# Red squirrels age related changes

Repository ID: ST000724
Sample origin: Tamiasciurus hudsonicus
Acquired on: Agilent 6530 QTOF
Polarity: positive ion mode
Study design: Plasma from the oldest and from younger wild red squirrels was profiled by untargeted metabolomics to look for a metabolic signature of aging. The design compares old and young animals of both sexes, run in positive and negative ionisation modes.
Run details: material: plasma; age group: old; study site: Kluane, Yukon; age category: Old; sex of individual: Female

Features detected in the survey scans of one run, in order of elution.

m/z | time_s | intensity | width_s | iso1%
756.443 | 1355 | 1.3e4 | 3 | 43
243.211 | 1355 | 1.3e4 | 3 | -
758.455 | 1355 | 1.3e4 | 4 | 35
333.151 | 1355 | 1.3e4 | 4 | 23
772.463 | 1355 | 1.3e4 | 4 | 41
902.535 | 1355 | 1.3e4 | 11 | 47
866.520 | 1355 | 1.3e4 | 5 | 50
876.529 | 1355 | 1.3e4 | 9 | 59
882.519 | 1355 | 1.3e4 | 8 | -
531.383 | 1355 | 1.2e4 | 6 | -
892.531 | 1355 | 1.2e4 | 11 | 53
828.528 | 1355 | 1.2e4 | 12 | 55
663.444 | 1355 | 1.2e4 | 6 | -
782.462 | 1355 | 1.2e4 | 4 | 47
301.212 | 1355 | 1.1e4 | 4 | -
575.411 | 1355 | 1.1e4 | 5 | -
742.438 | 1355 | 1.1e4 | 4 | 44
794.465 | 1355 | 1.1e4 | 3 | -
790.476 | 1355 | 1.1e4 | 7 | 40
726.431 | 1355 | 1.0e4 | 4 | 40
874.530 | 1355 | 9.8e3 | 8 | 52
910.538 | 1355 | 9.7e3 | 12 | 53
826.515 | 1355 | 9.6e3 | 13 | 51
786.462 | 1355 | 9.6e3 | 5 | 37
475.334 | 1355 | 9.4e3 | 7 | -
680.408 | 1355 | 9.1e3 | 3 | 47
710.432 | 1355 | 8.9e3 | 10 | 45
780.453 | 1355 | 8.5e3 | 6 | 49
762.456 | 1355 | 8.5e3 | 8 | 49
580.397 | 1355 | 8.4e3 | 3 | -
754.448 | 1355 | 8.4e3 | 8 | 52
924.528 | 1355 | 8.2e3 | 12 | -
159.093 | 1355 | 8.1e3 | 4 | -
872.544 | 1355 | 7.9e3 | 4 | 53
818.486 | 1355 | 7.7e3 | 3 | 47
724.428 | 1355 | 7.6e3 | 8 | 46
916.530 | 1355 | 7.6e3 | 9 | 56
896.549 | 1355 | 7.5e3 | 11 | 54
806.496 | 1355 | 7.5e3 | 5 | 45
890.534 | 1355 | 7.2e3 | 12 | 57
906.523 | 1355 | 7.0e3 | 7 | 57
883.534 | 1355 | 6.9e3 | 3 | -
898.526 | 1355 | 6.9e3 | 9 | 66
766.459 | 1355 | 6.9e3 | 4 | 54
776.460 | 1355 | 6.7e3 | 5 | -
752.471 | 1355 | 6.4e3 | 3 | -
305.244 | 1355 | 6.2e3 | 4 | -
778.459 | 1355 | 6.1e3 | 6 | 51
800.474 | 1355 | 6.1e3 | 9 | 51
332.150 | 1355 | 6.0e3 | 4 | -
759.455 | 1355 | 5.7e3 | 6 | -
816.501 | 1355 | 5.6e3 | 7 | 59
618.378 | 1355 | 5.3e3 | 4 | -
920.541 | 1355 | 5.3e3 | 12 | 49
932.536 | 1355 | 5.1e3 | 12 | 63
328.149 | 1355 | 5.0e3 | 3 | -
940.531 | 1355 | 5.0e3 | 11 | 53
813.479 | 1355 | 4.9e3 | 3 | -
810.487 | 1355 | 4.8e3 | 5 | -
914.536 | 1355 | 4.7e3 | 7 | -
796.490 | 1355 | 4.7e3 | 7 | -
936.547 | 1355 | 4.7e3 | 12 | 44
181.123 | 1355 | 4.6e3 | 3 | -
927.551 | 1355 | 4.6e3 | 2 | -
798.465 | 1355 | 4.5e3 | 10 | -
865.533 | 1355 | 4.4e3 | 4 | -
843.505 | 1355 | 4.2e3 | 10 | -
631.436 | 1355 | 4.2e3 | 10 | -
369.351 | 1355 | 3.9e3 | 8 | -
283.263 | 1355 | 3.8e3 | 6 | -
104.107 | 1355 | 3.8e3 | 26 | -
823.524 | 1355 | 3.8e3 | 7 | -
715.436 | 1355 | 3.4e3 | 7 | -
948.548 | 1355 | 3.4e3 | 5 | 58
629.417 | 1355 | 3.4e3 | 5 | -
491.331 | 1355 | 3.3e3 | 3 | -
956.537 | 1355 | 3.3e3 | 8 | 68
846.542 | 1355 | 1.9e4 | 8 | 45
852.532 | 1355 | 1.7e4 | 8 | 45
860.526 | 1355 | 1.6e4 | 8 | 52
337.268 | 1355 | 1.0e4 | 5 | -
707.475 | 1355 | 8.3e3 | 4 | -
840.529 | 1355 | 6.8e3 | 7 | -
555.346 | 1355 | 6.5e3 | 3 | 30
839.552 | 1355 | 5.8e3 | 8 | -
183.137 | 1355 | 5.3e3 | 3 | -
374.154 | 1355 | 4.8e3 | 3 | -
339.150 | 1355 | 4.7e3 | 3 | -
167.106 | 1355 | 4.2e3 | 2 | -
606.376 | 1355 | 4.0e3 | 2 | -
634.572 | 1355 | 3.8e3 | 3 | -
675.414 | 1355 | 3.8e3 | 4 | -
858.523 | 1356 | 9.6e3 | 6 | 53
632.393 | 1356 | 7.8e3 | 9 | 42
833.560 | 1356 | 8.8e3 | 6 | -
805.022 | 1356 | 8.2e3 | 2 | -
464.313 | 1356 | 7.9e3 | 4 | -
808.031 | 1356 | 6.3e3 | 2 | -
693.437 | 1356 | 5.1e3 | 8 | -
814.502 | 1356 | 4.9e3 | 4 | -
184.073 | 1356 | 4.4e3 | 3 | -
429.334 | 1356 | 3.5e3 | 2 | -
552.331 | 1357 | 8.4e3 | 3 | -
998.690 | 1357 | 4.7e3 | 2 | -
504.310 | 1357 | 1.0e4 | 2 | -
399.308 | 1357 | 7.5e3 | 2 | -
652.421 | 1358 | 2.2e4 | 4 | 41
706.432 | 1358 | 1.9e4 | 4 | -
702.435 | 1358 | 1.2e4 | 7 | 42
443.332 | 1358 | 1.0e4 | 3 | 30
494.355 | 1358 | 8.7e3 | 4 | 35
311.158 | 1358 | 7.9e3 | 3 | -
354.175 | 1358 | 6.0e3 | 3 | -
408.774 | 1358 | 5.9e3 | 2 | 57
255.231 | 1358 | 4.4e3 | 4 | -
516.339 | 1358 | 4.0e3 | 3 | -
352.180 | 1358 | 1.5e4 | 3 | -
722.448 | 1358 | 1.1e4 | 7 | 46
610.576 | 1358 | 1.0e4 | 3 | 46
692.436 | 1358 | 9.1e3 | 8 | -
293.180 | 1358 | 9.0e3 | 3 | -
415.320 | 1358 | 9.0e3 | 3 | 33
714.428 | 1358 | 7.9e3 | 11 | 55
752.450 | 1358 | 7.6e3 | 3 | 45
620.390 | 1358 | 5.5e3 | 4 | -
647.404 | 1358 | 5.1e3 | 2 | -
784.472 | 1358 | 5.1e3 | 5 | 51
775.460 | 1358 | 4.7e3 | 8 | -
334.206 | 1358 | 3.4e3 | 2 | -
101.964 | 1358 | 3.4e3 | 5 | -
716.422 | 1359 | 2.0e4 | 2 | 42
624.388 | 1359 | 2.0e4 | 3 | 40
145.954 | 1359 | 1.0e4 | 5 | -
273.667 | 1359 | 7.2e3 | 3 | -
776.469 | 1359 | 6.8e3 | 5 | 48
598.380 | 1359 | 6.3e3 | 3 | 45
721.443 | 1359 | 5.8e3 | 8 | -
883.530 | 1359 | 5.7e3 | 3 | -
918.540 | 1359 | 5.2e3 | 5 | -
944.549 | 1359 | 4.6e3 | 12 | 59
925.532 | 1359 | 4.3e3 | 13 | -
798.475 | 1359 | 4.3e3 | 5 | 71
950.551 | 1359 | 4.2e3 | 5 | -
282.657 | 1359 | 3.6e3 | 2 | -
184.985 | 1359 | 2.2e4 | 5 | -
870.542 | 1359 | 1.8e4 | 8 | 49
636.591 | 1359 | 1.7e4 | 3 | 43
886.538 | 1359 | 1.5e4 | 8 | 55
84.960 | 1359 | 1.4e4 | 5 | -
862.538 | 1359 | 1.2e4 | 10 | 45
606.411 | 1359 | 9.8e3 | 2 | 40
904.547 | 1359 | 9.8e3 | 9 | 52
730.452 | 1359 | 9.5e3 | 2 | -
926.535 | 1359 | 9.5e3 | 11 | 50
872.553 | 1359 | 8.9e3 | 5 | 45
908.531 | 1359 | 8.3e3 | 9 | 58
140.995 | 1359 | 7.4e3 | 5 | -
885.531 | 1359 | 7.2e3 | 13 | -
338.678 | 1359 | 6.9e3 | 2 | -
168.982 | 1359 | 6.7e3 | 5 | -
928.551 | 1359 | 6.3e3 | 10 | 54
698.420 | 1359 | 6.3e3 | 2 | -
867.528 | 1359 | 5.9e3 | 5 | -
849.552 | 1359 | 5.6e3 | 3 | -
914.545 | 1359 | 5.5e3 | 5 | -
736.452 | 1359 | 5.2e3 | 5 | 52
922.548 | 1359 | 4.2e3 | 5 | -
950.540 | 1359 | 4.0e3 | 12 | -
466.326 | 1359 | 3.8e3 | 2 | -
792.483 | 1359 | 3.7e3 | 4 | -
728.439 | 1359 | 3.7e3 | 3 | -
938.553 | 1359 | 3.6e3 | 4 | -
952.550 | 1359 | 3.5e3 | 13 | -
675.431 | 1359 | 3.3e3 | 2 | -
441.295 | 1360 | 2.1e4 | 2 | -
662.421 | 1360 | 1.9e4 | 6 | -
664.427 | 1360 | 1.5e4 | 8 | 38
676.427 | 1360 | 1.4e4 | 2 | 38
309.242 | 1360 | 9.5e3 | 2 | -
596.369 | 1360 | 8.6e3 | 2 | -
321.240 | 1360 | 7.9e3 | 3 | -
610.402 | 1360 | 7.6e3 | 2 | -
379.281 | 1360 | 7.5e3 | 2 | -
790.483 | 1360 | 7.2e3 | 4 | -
626.396 | 1360 | 7.1e3 | 3 | -
419.315 | 1360 | 6.5e3 | 2 | -
685.430 | 1360 | 4.2e3 | 2 | -
600.363 | 1360 | 3.7e3 | 3 | -
572.365 | 1360 | 3.5e3 | 3 | -
550.383 | 1360 | 1.1e4 | 2 | -
432.773 | 1360 | 9.8e3 | 2 | -
257.226 | 1360 | 8.9e3 | 3 | -
662.601 | 1360 | 8.7e3 | 3 | -
609.393 | 1360 | 7.8e3 | 3 | -
291.150 | 1360 | 4.6e3 | 5 | -
289.649 | 1360 | 3.5e3 | 9 | -
552.330 | 1361 | 2.1e4 | 4 | 58
805.024 | 1361 | 2.1e4 | 4 | 99
291.647 | 1361 | 6.8e3 | 5 | -
553.829 | 1361 | 6.6e3 | 4 | 61
808.031 | 1361 | 6.3e3 | 5 | 58
312.162 | 1361 | 4.6e3 | 5 | -
813.011 | 1361 | 3.2e3 | 4 | -
814.010 | 1361 | 8.9e3 | 4 | 72
815.507 | 1361 | 4.5e3 | 8 | 65
290.649 | 1363 | 1.3e4 | 6 | -
552.831 | 1363 | 1.2e4 | 5 | -
551.335 | 1363 | 5.1e3 | 3 | -
522.823 | 1363 | 3.8e3 | 4 | -
504.308 | 1364 | 1.4e4 | 3 | 28
125.986 | 1364 | 1.1e4 | 3 | -
184.985 | 1364 | 1.1e4 | 3 | -
329.248 | 1364 | 9.5e3 | 3 | 27
84.960 | 1364 | 5.0e3 | 2 | -
145.955 | 1364 | 4.7e3 | 2 | -
592.363 | 1364 | 3.3e3 | 2 | -
273.257 | 1364 | 1.8e4 | 3 | 21
459.807 | 1364 | 9.5e3 | 3 | 53
638.606 | 1364 | 8.7e3 | 3 | 46
619.298 | 1364 | 6.8e3 | 5 | 48
441.295 | 1364 | 6.0e3 | 3 | -
433.778 | 1364 | 5.8e3 | 2 | -
502.399 | 1364 | 3.4e3 | 3 | -
305.247 | 1365 | 2.2e4 | 3 | 23
339.289 | 1365 | 2.0e4 | 3 | 24
421.782 | 1365 | 1.8e4 | 4 | 54
374.327 | 1365 | 8.2e3 | 3 | -
825.559 | 1365 | 5.7e3 | 3 | -
335.254 | 1365 | 4.5e3 | 6 | -
422.778 | 1365 | 3.5e3 | 3 | -
519.342 | 1365 | 3.4e3 | 4 | -
712.434 | 1365 | 2.1e4 | 3 | 45
782.464 | 1365 | 1.7e4 | 3 | 47
644.395 | 1365 | 1.7e4 | 3 | 41
760.475 | 1365 | 1.6e4 | 6 | 45
678.446 | 1365 | 1.3e4 | 4 | 32
693.455 | 1365 | 1.2e4 | 4 | -
656.397 | 1365 | 1.1e4 | 4 | 41
694.448 | 1365 | 1.1e4 | 4 | 67
664.621 | 1365 | 1.1e4 | 4 | 48
634.420 | 1365 | 1.0e4 | 3 | 43
768.462 | 1365 | 9.9e3 | 4 | -
721.459 | 1365 | 9.3e3 | 3 | -
784.479 | 1365 | 9.0e3 | 4 | 55
790.499 | 1365 | 8.5e3 | 4 | 50
765.505 | 1365 | 3.9e3 | 3 | -
532.348 | 1365 | 3.9e3 | 3 | -
610.402 | 1365 | 3.4e3 | 5 | -
523.366 | 1365 | 3.3e3 | 4 | -
826.520 | 1366 | 2.3e4 | 10 | 49
666.432 | 1366 | 2.3e4 | 3 | 39
902.545 | 1366 | 2.1e4 | 6 | 44
882.544 | 1366 | 2.1e4 | 5 | 48
822.546 | 1366 | 1.9e4 | 3 | 44
716.444 | 1366 | 1.9e4 | 4 | 47
730.454 | 1366 | 1.9e4 | 4 | 45
908.563 | 1366 | 1.9e4 | 13 | -
866.534 | 1366 | 1.9e4 | 4 | 52
658.409 | 1366 | 1.8e4 | 3 | 41
660.419 | 1366 | 1.6e4 | 5 | 43
772.474 | 1366 | 1.6e4 | 6 | 44
740.448 | 1366 | 1.5e4 | 4 | 47
924.552 | 1366 | 1.3e4 | 7 | 55
692.446 | 1366 | 1.3e4 | 5 | -
636.423 | 1366 | 1.3e4 | 4 | 41
738.445 | 1366 | 1.1e4 | 3 | 48
728.446 | 1366 | 1.1e4 | 4 | 44
263.237 | 1366 | 1.0e4 | 5 | -
800.486 | 1366 | 9.8e3 | 5 | 47
744.462 | 1366 | 9.7e3 | 4 | 49
909.554 | 1366 | 9.4e3 | 5 | -
934.552 | 1366 | 9.0e3 | 11 | 50
774.487 | 1366 | 8.7e3 | 11 | 46
840.533 | 1366 | 8.1e3 | 3 | 50
542.326 | 1366 | 8.1e3 | 4 | -
766.476 | 1366 | 7.9e3 | 5 | 44
944.555 | 1366 | 7.8e3 | 13 | -
750.465 | 1366 | 7.8e3 | 3 | 47
802.500 | 1366 | 7.5e3 | 4 | 49
786.495 | 1366 | 7.5e3 | 7 | -
520.344 | 1366 | 7.4e3 | 11 | 45
633.448 | 1366 | 7.4e3 | 4 | -
952.556 | 1366 | 7.2e3 | 13 | 58
794.474 | 1366 | 7.1e3 | 3 | 48
942.555 | 1366 | 6.9e3 | 13 | 57
818.526 | 1366 | 6.7e3 | 9 | 58
796.483 | 1366 | 6.6e3 | 4 | 58
684.429 | 1366 | 6.6e3 | 5 | -
764.471 | 1366 | 6.2e3 | 5 | -
778.484 | 1366 | 6.1e3 | 5 | 49
950.549 | 1366 | 5.5e3 | 6 | 65
960.563 | 1366 | 4.7e3 | 13 | -
968.560 | 1366 | 4.2e3 | 9 | 62
104.107 | 1366 | 4.2e3 | 5 | -
789.506 | 1366 | 4.1e3 | 4 | -
685.452 | 1366 | 4.1e3 | 11 | -
898.553 | 1366 | 1.8e4 | 6 | -
680.448 | 1366 | 1.7e4 | 5 | 52
508.346 | 1366 | 1.5e4 | 2 | 38
770.463 | 1366 | 1.5e4 | 4 | 43
289.252 | 1366 | 1.4e4 | 2 | 23
756.467 | 1366 | 1.4e4 | 4 | -
724.455 | 1366 | 1.1e4 | 10 | 45
899.544 | 1366 | 8.9e3 | 2 | -
938.564 | 1366 | 7.6e3 | 13 | -
946.564 | 1366 | 7.1e3 | 11 | -
940.564 | 1366 | 6.0e3 | 12 | 59
411.254 | 1366 | 5.4e3 | 3 | -
962.567 | 1366 | 4.2e3 | 11 | -
948.562 | 1366 | 4.1e3 | 10 | 48
976.561 | 1366 | 3.7e3 | 5 | -
600.431 | 1367 | 1.3e4 | 3 | 34
335.168 | 1367 | 1.0e4 | 5 | 24
813.532 | 1367 | 6.8e3 | 7 | -
683.430 | 1367 | 6.7e3 | 3 | -
362.191 | 1367 | 6.4e3 | 5 | -
631.450 | 1367 | 6.3e3 | 6 | -
376.172 | 1367 | 5.5e3 | 5 | -
434.786 | 1367 | 5.1e3 | 3 | -
629.441 | 1367 | 4.8e3 | 5 | -
341.163 | 1367 | 4.3e3 | 5 | -
294.671 | 1367 | 4.2e3 | 3 | -
647.426 | 1367 | 4.1e3 | 10 | -
330.164 | 1367 | 3.3e3 | 4 | -
926.543 | 1367 | 2.0e4 | 7 | 56
736.470 | 1367 | 1.4e4 | 4 | -
638.409 | 1367 | 5.1e3 | 4 | -
477.353 | 1367 | 4.6e3 | 4 | -
160.101 | 1367 | 4.0e3 | 6 | -
592.397 | 1367 | 3.8e3 | 3 | -
479.344 | 1367 | 3.8e3 | 4 | -
613.434 | 1367 | 3.4e3 | 6 | -
833.564 | 1368 | 1.1e4 | 5 | -
932.568 | 1368 | 6.7e3 | 14 | 55
325.214 | 1368 | 5.1e3 | 4 | -
365.266 | 1368 | 4.4e3 | 3 | -
366.193 | 1368 | 3.5e3 | 5 | -
457.345 | 1368 | 1.7e4 | 4 | 32
413.324 | 1368 | 9.7e3 | 3 | -
701.536 | 1368 | 8.9e3 | 6 | -
721.496 | 1368 | 8.0e3 | 3 | -
671.566 | 1368 | 6.9e3 | 4 | -
666.634 | 1368 | 6.5e3 | 3 | 53
809.554 | 1368 | 5.8e3 | 2 | -
765.522 | 1368 | 5.4e3 | 3 | -
606.408 | 1368 | 4.8e3 | 2 | 50
497.346 | 1368 | 3.6e3 | 11 | -
436.769 | 1368 | 3.6e3 | 10 | -
428.787 | 1368 | 3.3e3 | 4 | -
501.375 | 1369 | 1.7e4 | 3 | 26
545.400 | 1369 | 1.6e4 | 3 | -
589.430 | 1369 | 1.4e4 | 3 | 40
633.455 | 1369 | 1.3e4 | 3 | -
701.454 | 1369 | 1.1e4 | 7 | -
817.664 | 1369 | 1.1e4 | 4 | 56
677.471 | 1369 | 1.0e4 | 3 | -
455.759 | 1369 | 3.4e3 | 6 | -
463.757 | 1369 | 3.3e3 | 10 | -
866.553 | 1369 | 1.5e4 | 9 | -
922.566 | 1369 | 1.2e4 | 13 | -
273.257 | 1369 | 1.1e4 | 4 | -
519.445 | 1369 | 9.9e3 | 3 | -
530.359 | 1369 | 8.4e3 | 3 | 39
472.760 | 1369 | 4.7e3 | 9 | -
652.420 | 1370 | 1.8e4 | 3 | 39
488.312 | 1370 | 6.9e3 | 3 | -
184.986 | 1370 | 2.3e4 | 6 | -
694.461 | 1370 | 1.7e4 | 3 | -
84.960 | 1370 | 1.3e4 | 6 | -
140.995 | 1370 | 8.5e3 | 5 | -
750.480 | 1370 | 7.0e3 | 8 | 48
142.991 | 1370 | 3.2e3 | 4 | -
804.536 | 1371 | 1.8e4 | 7 | -
288.671 | 1371 | 1.1e4 | 3 | -
145.954 | 1371 | 1.0e4 | 6 | -
186.982 | 1371 | 9.7e3 | 5 | -
99.969 | 1371 | 9.4e3 | 6 | -
101.965 | 1371 | 4.3e3 | 4 | -
405.300 | 1371 | 3.5e3 | 3 | -
168.982 | 1371 | 1.2e4 | 11 | 20
141.960 | 1371 | 6.2e3 | 5 | -
576.407 | 1371 | 4.7e3 | 3 | -
430.765 | 1371 | 4.4e3 | 8 | -
478.328 | 1371 | 3.7e3 | 9 | -
760.483 | 1372 | 7.6e3 | 5 | 53
608.425 | 1372 | 5.8e3 | 4 | 52
704.463 | 1372 | 5.8e3 | 6 | 59
442.751 | 1372 | 5.5e3 | 9 | -
168.615 | 1372 | 4.0e3 | 4 | -
683.448 | 1372 | 3.3e3 | 6 | -
834.542 | 1373 | 2.3e4 | 4 | 49
914.566 | 1373 | 2.2e4 | 13 | 50
676.450 | 1373 | 1.8e4 | 4 | 39
363.185 | 1373 | 1.5e4 | 4 | -
748.458 | 1373 | 1.5e4 | 3 | 48
920.559 | 1373 | 1.2e4 | 13 | -
345.211 | 1373 | 1.1e4 | 4 | -
918.554 | 1373 | 1.1e4 | 13 | 54
702.459 | 1373 | 1.0e4 | 3 | -
901.557 | 1373 | 9.4e3 | 7 | -
